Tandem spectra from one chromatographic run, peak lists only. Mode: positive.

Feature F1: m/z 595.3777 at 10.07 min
131.044, 4; 143.030, 5
156.080, 4; 257.136, 4
261.105, 4; 284.223, 5
304.155, 4; 327.227, 16
368.803, 5; 379.951, 4
402.880, 4; 477.254, 4
482.319, 4; 487.192, 5
491.078, 4; 509.297, 5
579.168, 6; 595.379, 100

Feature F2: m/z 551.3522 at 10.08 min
130.087, 11; 136.930, 6
186.084, 6; 188.065, 5
288.148, 7; 299.009, 6
328.937, 7; 335.204, 6
351.887, 5; 370.886, 5
411.933, 6; 455.321, 9
466.247, 6; 479.247, 5
488.849, 5; 520.654, 7
549.246, 7; 551.355, 100

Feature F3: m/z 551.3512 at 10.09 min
130.085, 10; 141.052, 7
183.099, 5; 228.057, 6
249.072, 7; 250.179, 5
288.142, 6; 304.940, 6
332.165, 7; 339.201, 6
401.843, 7; 419.173, 7
425.213, 6; 463.061, 7
465.250, 9; 479.823, 6
482.516, 8; 551.355, 100

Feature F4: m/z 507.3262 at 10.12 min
127.036, 7; 136.933, 7
155.064, 7; 156.070, 5
200.100, 5; 286.145, 6
363.203, 5; 374.093, 5
381.185, 11; 417.236, 5
421.217, 12; 432.379, 5
450.771, 5; 455.809, 5
474.753, 6; 487.283, 5
489.250, 6; 507.328, 100

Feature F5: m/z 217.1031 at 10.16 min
100.997, 8; 134.999, 8
168.096, 8; 170.107, 11
171.017, 12; 171.113, 7
173.134, 5; 174.998, 9
176.954, 9; 196.053, 11
197.015, 6; 214.139, 8
217.105, 100

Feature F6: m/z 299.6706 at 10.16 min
98.988, 55; 104.107, 54
112.992, 76; 139.024, 63
141.987, 68; 145.075, 56
166.059, 50; 173.105, 66
180.959, 79; 184.076, 100
232.928, 65; 240.044, 51
240.096, 53; 258.274, 58
264.985, 60; 272.824, 76
281.806, 64; 291.167, 69

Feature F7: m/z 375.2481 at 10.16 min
124.998, 11; 162.950, 12
165.011, 15; 171.116, 9
179.911, 9; 181.977, 11
187.915, 10; 188.913, 9
205.922, 9; 245.189, 12
261.930, 10; 310.912, 9
326.343, 10; 339.257, 12
353.955, 13; 356.123, 13
372.705, 12; 375.252, 100

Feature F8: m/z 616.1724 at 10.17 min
133.086, 12; 300.895, 12
302.942, 12; 328.215, 15
330.061, 13; 411.975, 12
498.158, 11; 503.224, 12
531.069, 13; 546.348, 16
547.043, 12; 556.331, 17
557.160, 51; 558.163, 17
568.323, 20; 581.498, 14
595.965, 16; 616.177, 100

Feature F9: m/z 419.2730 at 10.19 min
127.038, 6; 155.067, 5
155.968, 6; 160.987, 5
162.946, 6; 171.061, 9
276.886, 5; 292.207, 5
306.925, 6; 333.175, 6
333.923, 6; 343.176, 6
356.900, 6; 378.316, 7
382.863, 5; 383.147, 5
392.952, 7; 419.276, 100

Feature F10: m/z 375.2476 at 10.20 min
135.004, 8; 239.994, 6
283.167, 7; 285.759, 8
286.038, 7; 288.909, 7
294.901, 7; 294.959, 9
300.950, 7; 303.223, 9
309.164, 7; 312.997, 7
330.921, 7; 335.973, 6
361.037, 7; 373.201, 7
373.231, 7; 375.249, 100

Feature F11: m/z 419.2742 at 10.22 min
116.083, 7; 147.891, 5
173.071, 8; 192.952, 6
216.905, 5; 258.943, 6
290.987, 5; 313.046, 5
313.194, 5; 324.900, 5
330.893, 5; 358.003, 6
378.765, 5; 383.166, 6
387.875, 6; 390.297, 5
398.141, 7; 419.275, 100

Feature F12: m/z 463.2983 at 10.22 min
101.953, 8; 140.993, 9
178.932, 8; 197.921, 8
198.973, 8; 216.935, 11
282.960, 8; 287.821, 12
296.180, 11; 296.938, 9
297.940, 10; 337.163, 8
378.115, 11; 403.672, 8
410.748, 10; 438.251, 10
461.555, 8; 463.300, 100

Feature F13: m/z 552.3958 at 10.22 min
135.006, 10; 146.028, 10
184.072, 100; 185.072, 11
192.958, 14; 200.915, 11
216.097, 10; 238.996, 13
292.939, 12; 339.400, 15
372.305, 10; 460.918, 12
468.952, 10; 480.076, 10
495.149, 9; 501.690, 11
550.350, 10; 552.394, 32

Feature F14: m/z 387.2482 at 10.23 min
135.006, 12; 183.045, 14
196.987, 13; 216.891, 12
232.943, 11; 257.951, 14
258.875, 12; 267.903, 12
268.268, 12; 283.901, 11
298.875, 12; 309.129, 14
325.858, 12; 326.221, 13
327.231, 36; 339.070, 12
385.379, 22; 387.249, 100

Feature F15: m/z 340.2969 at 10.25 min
103.053, 11; 124.998, 11
130.063, 100; 134.999, 14
156.068, 13; 158.928, 21
236.872, 12; 262.168, 11
263.940, 12; 297.847, 11
301.216, 12; 313.201, 15
315.148, 11; 321.183, 12
321.251, 14; 322.268, 13
338.103, 13; 340.297, 67

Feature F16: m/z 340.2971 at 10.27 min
130.065, 100; 131.069, 13
162.008, 9; 178.012, 6
192.886, 6; 208.971, 5
212.932, 8; 231.963, 6
257.066, 7; 258.943, 6
286.307, 5; 290.919, 9
291.139, 7; 299.960, 7
301.142, 6; 302.149, 10
331.200, 7; 340.299, 72

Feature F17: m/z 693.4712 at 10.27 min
135.001, 8; 158.965, 8
167.076, 9; 194.937, 9
270.980, 7; 283.234, 9
313.272, 10; 375.245, 14
381.027, 8; 417.902, 8
443.202, 8; 444.959, 9
485.792, 7; 500.073, 8
547.355, 8; 585.816, 8
591.673, 8; 693.471, 100

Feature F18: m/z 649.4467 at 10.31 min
134.985, 9; 167.011, 11
253.156, 8; 301.167, 9
307.224, 8; 327.225, 14
333.003, 10; 345.245, 10
377.902, 8; 489.858, 9
512.310, 9; 533.291, 9
580.208, 9; 588.352, 8
617.490, 8; 622.505, 10
647.388, 9; 649.446, 100

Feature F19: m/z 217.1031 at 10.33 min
128.061, 9; 132.062, 10
162.939, 11; 164.074, 11
172.106, 8; 174.951, 7
187.122, 8; 197.013, 7
207.068, 10; 215.250, 8
217.103, 100

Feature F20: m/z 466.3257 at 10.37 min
155.007, 18; 188.068, 12
194.032, 13; 203.959, 12
273.930, 13; 294.315, 68
312.329, 29; 313.329, 25
321.247, 14; 372.278, 13
377.871, 13; 386.109, 12
416.090, 12; 418.183, 12
425.305, 21; 448.324, 21
464.313, 18; 466.327, 100

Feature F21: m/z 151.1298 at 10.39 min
120.079, 9; 134.096, 38
135.104, 100; 136.107, 14
151.130, 20

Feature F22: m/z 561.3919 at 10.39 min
114.917, 9; 246.088, 11
275.226, 12; 343.028, 12
384.882, 12; 392.045, 13
402.090, 12; 425.200, 9
450.902, 8; 455.924, 14
466.820, 11; 479.265, 14
485.406, 10; 492.743, 12
519.225, 9; 523.301, 14
546.386, 8; 561.391, 100

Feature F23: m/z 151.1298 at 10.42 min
120.079, 16; 134.096, 44
135.104, 100; 136.107, 21
151.130, 29

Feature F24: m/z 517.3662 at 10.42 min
133.027, 12; 211.100, 12
250.941, 11; 290.959, 9
295.068, 15; 310.085, 9
312.930, 9; 343.899, 9
359.201, 10; 364.399, 13
393.035, 10; 415.879, 12
440.374, 10; 440.892, 12
485.301, 13; 489.012, 9
507.102, 12; 517.373, 100

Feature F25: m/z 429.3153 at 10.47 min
148.980, 10; 152.061, 11
163.909, 13; 223.884, 8
251.004, 9; 258.050, 10
262.981, 10; 364.893, 9
383.190, 9; 386.184, 13
397.343, 10; 403.910, 11
404.104, 12; 407.208, 9
427.098, 10; 427.173, 9
427.333, 12; 429.320, 100

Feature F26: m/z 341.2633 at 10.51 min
101.039, 16; 105.041, 16
123.119, 17; 184.943, 13
195.165, 15; 199.147, 15
229.111, 19; 240.269, 56
281.235, 13; 283.160, 15
292.932, 16; 298.256, 25
304.683, 15; 324.198, 17
327.232, 35; 339.191, 14
339.343, 15; 341.265, 100

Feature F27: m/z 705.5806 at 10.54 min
111.079, 14; 124.996, 12
135.004, 17; 183.886, 13
184.073, 100; 220.948, 13
362.744, 12; 364.912, 13
398.916, 12; 399.831, 15
421.850, 12; 536.795, 12
643.998, 22; 645.005, 13
696.498, 15; 701.823, 13
702.636, 13; 703.507, 12

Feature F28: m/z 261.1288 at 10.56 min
131.008, 91; 134.927, 89
143.989, 100; 176.994, 71
184.940, 67; 186.921, 51
191.030, 69; 203.152, 97
218.933, 63; 222.184, 70
231.097, 90; 243.090, 70
258.283, 74; 259.093, 86
259.141, 47; 259.281, 69

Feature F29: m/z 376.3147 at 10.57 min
121.062, 10; 180.959, 10
212.937, 11; 236.070, 12
250.948, 10; 260.171, 10
294.897, 10; 305.914, 11
307.678, 15; 310.197, 9
324.218, 10; 324.946, 9
328.955, 10; 333.948, 12
335.284, 10; 346.951, 10
374.259, 9; 376.317, 100

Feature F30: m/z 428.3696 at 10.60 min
110.104, 8; 118.922, 8
138.980, 9; 155.120, 9
244.975, 8; 248.909, 8
259.032, 7; 305.121, 8
320.228, 11; 333.221, 7
382.925, 7; 385.179, 17
397.788, 7; 399.246, 12
412.166, 9; 426.264, 8
426.318, 11; 428.372, 100

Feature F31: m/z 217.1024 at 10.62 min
101.945, 9; 131.081, 8
132.044, 13; 141.864, 9
149.009, 11; 155.087, 12
160.984, 9; 176.968, 13
185.097, 7; 198.106, 12
215.139, 9; 217.104, 100

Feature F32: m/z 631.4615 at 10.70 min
265.965, 7; 273.091, 8
278.910, 6; 282.973, 8
300.919, 7; 327.230, 100
328.230, 57; 329.212, 8
329.247, 11; 345.236, 7
422.963, 9; 463.220, 6
482.814, 8; 534.805, 6
542.097, 8; 561.351, 7
572.963, 8; 629.447, 7

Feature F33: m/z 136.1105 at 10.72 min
93.072, 8; 95.076, 10
101.947, 8; 106.064, 25
107.072, 9; 107.992, 13
119.069, 8; 120.079, 39
121.087, 46; 122.091, 9
130.064, 7; 134.095, 7
136.111, 100

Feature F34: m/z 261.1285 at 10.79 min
105.033, 11; 118.919, 6
125.894, 7; 134.997, 6
149.011, 10; 160.987, 6
178.890, 5; 203.137, 9
204.226, 9; 205.907, 6
211.144, 6; 221.890, 7
224.892, 5; 231.155, 7
237.973, 7; 254.028, 7
259.282, 6; 261.131, 100

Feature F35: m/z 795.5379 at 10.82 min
164.105, 14; 175.953, 15
320.121, 14; 345.000, 21
427.255, 12; 552.835, 15
589.019, 12; 593.854, 12
599.493, 12; 618.302, 14
646.811, 13; 666.507, 13
686.857, 12; 714.290, 22
751.774, 12; 751.834, 18
787.327, 14; 795.540, 100

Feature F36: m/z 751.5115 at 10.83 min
135.004, 9; 314.273, 9
327.229, 9; 361.865, 10
376.316, 13; 432.914, 9
453.107, 9; 494.897, 9
571.602, 11; 581.878, 11
635.794, 9; 643.849, 11
644.096, 9; 669.768, 9
677.009, 9; 677.180, 9
700.117, 10; 751.516, 100

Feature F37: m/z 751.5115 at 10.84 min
196.979, 8; 226.949, 9
245.112, 9; 285.799, 10
309.990, 8; 418.888, 8
421.151, 8; 427.362, 8
506.565, 8; 522.732, 9
534.920, 9; 611.545, 9
612.826, 8; 662.858, 9
687.755, 8; 710.874, 8
729.815, 9; 751.521, 100

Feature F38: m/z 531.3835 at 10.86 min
112.988, 8; 172.885, 10
198.008, 7; 219.171, 7
224.092, 12; 266.046, 7
291.850, 9; 340.993, 7
346.910, 7; 376.325, 10
431.188, 7; 452.349, 9
462.783, 8; 463.665, 8
481.861, 8; 487.452, 7
492.911, 7; 531.388, 100

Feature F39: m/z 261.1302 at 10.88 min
134.937, 8; 136.941, 10
158.933, 7; 201.104, 11
203.134, 10; 220.940, 9
239.945, 7; 245.124, 6
247.063, 7; 248.071, 7
249.132, 10; 258.274, 8
259.282, 10; 261.131, 100

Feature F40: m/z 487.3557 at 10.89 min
121.100, 16; 123.114, 11
203.910, 11; 205.996, 15
215.893, 16; 223.027, 11
250.963, 12; 262.923, 13
391.053, 14; 431.829, 16
436.075, 12; 444.124, 13
445.348, 14; 447.069, 15
451.055, 12; 472.306, 14
485.476, 12; 487.358, 100

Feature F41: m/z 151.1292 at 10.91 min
120.080, 20; 134.095, 42
135.104, 100; 136.107, 10
151.130, 16

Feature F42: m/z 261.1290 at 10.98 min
101.947, 12; 118.919, 12
141.893, 9; 173.013, 9
180.033, 11; 181.969, 7
194.998, 10; 197.986, 13
199.996, 8; 203.134, 4
208.141, 13; 221.034, 10
222.187, 12; 239.942, 13
244.171, 7; 256.075, 6
259.284, 16; 261.132, 100

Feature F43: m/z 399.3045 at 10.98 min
135.002, 13; 210.961, 14
264.267, 19; 295.198, 11
302.159, 11; 319.971, 10
331.226, 11; 333.268, 12
333.908, 11; 341.217, 12
356.137, 12; 360.016, 12
378.010, 11; 378.270, 11
378.777, 11; 388.789, 11
389.248, 10; 399.308, 100

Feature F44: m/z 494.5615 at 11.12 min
144.084, 14; 214.835, 12
271.318, 11; 275.074, 11
295.010, 11; 298.349, 11
308.206, 11; 315.251, 12
325.858, 13; 342.203, 12
342.859, 17; 424.926, 13
435.834, 16; 455.967, 12
465.244, 12; 471.057, 13
475.170, 12; 494.566, 100

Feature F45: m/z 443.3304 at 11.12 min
174.141, 14; 196.131, 17
258.034, 14; 259.936, 13
296.273, 14; 299.078, 12
310.134, 22; 313.046, 20
365.159, 13; 367.006, 13
379.773, 12; 405.249, 15
412.792, 14; 413.990, 15
426.313, 19; 427.317, 13
430.317, 17; 443.334, 100

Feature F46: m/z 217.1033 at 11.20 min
148.063, 8; 158.955, 11
161.090, 9; 174.128, 5
175.968, 9; 179.097, 11
182.125, 16; 189.110, 9
199.153, 13; 205.083, 12
205.111, 10; 211.207, 6
212.209, 9; 215.133, 11
217.105, 100

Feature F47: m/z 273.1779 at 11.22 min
121.100, 10; 146.105, 9
160.122, 10; 179.897, 9
183.123, 10; 188.172, 10
192.933, 12; 193.193, 11
195.173, 10; 196.097, 9
229.217, 11; 230.217, 36
230.245, 12; 231.216, 14
245.907, 13; 248.229, 19
271.206, 16; 273.179, 100

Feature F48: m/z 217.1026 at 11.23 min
107.049, 9; 109.100, 11
128.068, 10; 148.104, 9
153.094, 8; 155.100, 10
156.892, 9; 157.004, 9
161.103, 13; 170.102, 9
182.112, 11; 183.107, 10
184.110, 11; 193.187, 8
211.207, 12; 212.205, 15
215.124, 9; 217.105, 100

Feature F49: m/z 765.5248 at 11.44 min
184.072, 11; 222.992, 9
243.938, 10; 368.968, 10
370.001, 14; 431.953, 8
466.834, 13; 481.831, 15
485.297, 11; 494.565, 11
495.561, 9; 523.443, 10
538.761, 8; 594.810, 8
651.761, 10; 672.754, 9
694.782, 10; 765.531, 100

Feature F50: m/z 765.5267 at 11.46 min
158.963, 18; 184.075, 13
269.939, 19; 272.003, 20
327.225, 16; 406.829, 13
461.235, 13; 509.400, 17
604.778, 13; 610.867, 15
627.262, 13; 671.753, 18
675.369, 20; 719.000, 14
761.503, 15; 763.530, 13
763.629, 14; 765.529, 100

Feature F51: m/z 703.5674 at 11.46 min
125.012, 9; 184.073, 100
264.277, 8; 298.930, 8
328.995, 9; 337.175, 9
339.287, 10; 341.030, 9
429.145, 11; 574.885, 8
601.112, 10; 611.807, 9
632.697, 9; 642.925, 8
645.006, 8; 662.946, 9
663.705, 11; 703.559, 26

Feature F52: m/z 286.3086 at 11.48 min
121.100, 5; 123.114, 5
133.988, 6; 140.958, 5
145.099, 6; 151.152, 5
186.133, 5; 200.912, 5
226.165, 5; 226.911, 6
227.172, 5; 230.166, 5
237.172, 6; 243.205, 5
265.138, 5; 280.945, 7
284.294, 5; 286.310, 100

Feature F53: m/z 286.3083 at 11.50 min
85.102, 8; 105.069, 6
108.088, 8; 119.048, 6
129.930, 7; 133.100, 9
134.999, 6; 135.078, 6
135.117, 6; 149.091, 6
218.874, 5; 237.165, 6
251.042, 6; 252.881, 5
268.258, 6; 268.295, 5
269.227, 6; 286.309, 100

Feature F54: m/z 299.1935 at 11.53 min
105.071, 12; 107.080, 10
124.116, 15; 149.128, 12
151.145, 14; 157.121, 22
161.996, 10; 163.150, 11
168.140, 11; 178.039, 13
238.212, 16; 245.146, 11
255.130, 13; 256.231, 14
257.236, 12; 257.266, 11
283.201, 10; 299.196, 100

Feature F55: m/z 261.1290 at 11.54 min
107.968, 9; 133.103, 11
161.050, 12; 181.052, 11
182.900, 10; 199.937, 10
213.042, 13; 213.077, 12
223.098, 14; 225.818, 7
259.282, 13; 261.131, 100

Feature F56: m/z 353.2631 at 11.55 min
101.039, 15; 145.094, 14
158.983, 14; 168.982, 14
174.988, 15; 185.073, 24
209.078, 16; 225.181, 15
264.265, 15; 296.208, 18
303.184, 15; 310.215, 15
311.182, 24; 312.191, 20
320.125, 14; 329.161, 21
335.297, 16; 353.265, 100

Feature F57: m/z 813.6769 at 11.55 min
125.000, 9; 184.073, 100
185.069, 6; 353.277, 7
395.789, 9; 507.748, 7
511.792, 7; 544.504, 7
554.296, 7; 602.909, 7
677.050, 8; 723.350, 7
740.997, 7; 759.910, 7
771.298, 7; 811.001, 7
811.623, 6; 813.682, 33

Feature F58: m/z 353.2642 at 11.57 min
125.074, 7; 131.003, 8
147.084, 7; 184.073, 7
209.208, 7; 239.243, 7
240.967, 8; 263.239, 7
264.263, 12; 292.929, 7
293.198, 9; 306.123, 7
313.004, 8; 314.303, 7
330.100, 8; 350.332, 7
351.246, 8; 353.265, 100

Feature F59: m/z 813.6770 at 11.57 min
104.992, 8; 124.998, 23
150.131, 9; 184.074, 100
185.077, 21; 260.942, 10
334.152, 9; 353.906, 8
381.143, 8; 421.004, 8
486.854, 8; 496.155, 7
509.341, 7; 703.813, 10
793.179, 8; 809.664, 9
810.559, 8; 813.675, 34

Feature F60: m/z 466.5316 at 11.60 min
140.066, 10; 211.121, 14
234.937, 13; 250.097, 11
282.876, 11; 294.938, 12
301.112, 11; 311.070, 13
320.007, 15; 342.859, 11
379.196, 9; 398.038, 15
402.957, 9; 421.895, 13
425.747, 13; 435.348, 13
436.307, 18; 466.534, 100

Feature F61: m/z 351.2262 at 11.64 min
109.104, 8; 151.015, 13
179.004, 8; 182.013, 8
213.100, 8; 232.075, 9
241.081, 8; 241.202, 9
264.261, 9; 286.873, 10
303.843, 10; 305.274, 8
309.214, 12; 327.232, 9
327.971, 13; 331.306, 19
349.177, 15; 351.230, 100

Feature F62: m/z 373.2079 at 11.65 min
108.996, 8; 133.105, 11
169.104, 13; 180.970, 8
211.077, 8; 253.188, 12
288.196, 8; 288.254, 9
311.164, 10; 326.283, 9
333.708, 10; 337.310, 8
343.940, 10; 349.000, 9
358.003, 12; 367.197, 12
371.231, 9; 373.211, 100

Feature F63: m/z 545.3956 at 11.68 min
107.968, 12; 184.070, 10
220.961, 8; 242.963, 8
282.956, 9; 348.855, 11
373.212, 8; 380.767, 8
411.931, 9; 418.265, 10
426.318, 9; 426.840, 9
453.891, 9; 477.859, 14
479.932, 8; 498.046, 10
520.020, 9; 545.402, 100

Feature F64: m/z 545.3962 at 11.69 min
149.108, 10; 161.133, 11
246.803, 12; 273.943, 11
276.903, 9; 322.840, 12
339.881, 13; 368.189, 17
401.899, 10; 457.311, 11
457.898, 12; 475.270, 10
484.832, 17; 503.269, 10
514.911, 10; 521.123, 12
526.420, 12; 545.400, 100

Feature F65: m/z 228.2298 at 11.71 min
100.959, 14; 101.965, 12
116.948, 11; 118.948, 16
121.097, 11; 130.914, 11
136.958, 10; 145.926, 18
161.940, 11; 163.939, 13
183.013, 12; 186.924, 14
188.976, 14; 203.135, 12
221.145, 12; 226.189, 11
226.216, 27; 228.232, 100

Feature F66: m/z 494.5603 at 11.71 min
115.079, 8; 161.136, 6
220.934, 8; 223.887, 7
250.882, 7; 285.153, 11
291.153, 8; 352.896, 7
362.676, 8; 369.125, 6
381.330, 8; 386.379, 9
441.900, 8; 446.838, 8
456.834, 10; 492.310, 7
492.447, 8; 494.567, 100

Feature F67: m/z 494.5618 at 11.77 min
160.016, 6; 185.073, 5
278.076, 8; 309.258, 4
310.211, 8; 339.822, 7
339.954, 5; 343.191, 6
381.435, 9; 429.875, 6
433.216, 4; 453.183, 6
457.434, 5; 477.168, 9
478.559, 8; 479.409, 6
491.692, 7; 494.564, 100

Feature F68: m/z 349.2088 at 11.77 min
97.968, 10; 111.081, 13
135.004, 10; 184.070, 11
218.862, 9; 257.184, 12
282.976, 11; 286.931, 9
289.055, 13; 289.864, 16
307.274, 10; 309.216, 20
310.225, 12; 312.722, 17
326.872, 11; 327.225, 12
347.184, 10; 349.211, 100

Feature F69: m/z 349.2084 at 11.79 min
137.091, 9; 150.991, 8
158.920, 11; 184.072, 9
207.929, 10; 219.065, 7
246.960, 10; 274.032, 9
284.908, 9; 288.034, 9
302.215, 8; 303.230, 10
307.260, 8; 309.223, 15
325.147, 10; 333.065, 9
347.307, 8; 349.210, 100

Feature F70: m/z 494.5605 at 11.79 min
162.947, 11; 173.137, 8
211.147, 6; 246.869, 5
265.174, 8; 270.316, 6
294.153, 7; 317.010, 6
325.187, 6; 338.210, 6
343.190, 6; 358.154, 6
364.277, 6; 426.951, 6
436.208, 5; 448.792, 6
491.966, 5; 494.562, 100

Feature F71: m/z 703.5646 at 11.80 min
124.999, 10; 184.073, 100
185.079, 23; 226.962, 14
264.192, 12; 280.268, 15
284.985, 11; 288.923, 14
339.287, 16; 413.263, 12
513.126, 11; 526.927, 11
563.494, 11; 563.541, 16
564.515, 10; 598.052, 11
644.015, 16; 680.504, 11

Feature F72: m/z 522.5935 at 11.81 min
104.107, 12; 124.998, 12
150.131, 11; 165.923, 13
184.070, 9; 236.064, 8
237.105, 9; 278.897, 10
303.025, 10; 347.036, 9
380.029, 9; 381.781, 10
399.190, 11; 435.223, 11
438.976, 10; 459.923, 9
492.054, 11; 522.597, 100

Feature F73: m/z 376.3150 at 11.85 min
161.136, 9; 178.108, 10
197.116, 8; 220.934, 9
226.944, 10; 238.050, 7
286.954, 11; 293.941, 9
307.200, 8; 319.232, 8
321.401, 8; 329.887, 9
334.079, 11; 337.202, 13
347.151, 9; 356.784, 9
374.370, 7; 376.317, 100

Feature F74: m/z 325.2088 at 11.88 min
113.961, 8; 133.105, 8
209.084, 6; 218.080, 7
220.216, 6; 229.041, 6
234.937, 6; 260.974, 6
264.248, 6; 285.073, 8
286.307, 12; 287.312, 7
294.795, 7; 307.075, 5
307.322, 6; 313.843, 6
317.049, 7; 325.210, 100

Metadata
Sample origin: Fusobacterium periodonticum
MS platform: maXis
Preparation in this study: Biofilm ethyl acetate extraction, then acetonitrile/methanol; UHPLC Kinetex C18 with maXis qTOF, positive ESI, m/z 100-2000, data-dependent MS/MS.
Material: biofilm extract
Study: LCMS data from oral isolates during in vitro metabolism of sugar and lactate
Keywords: oral bacteria
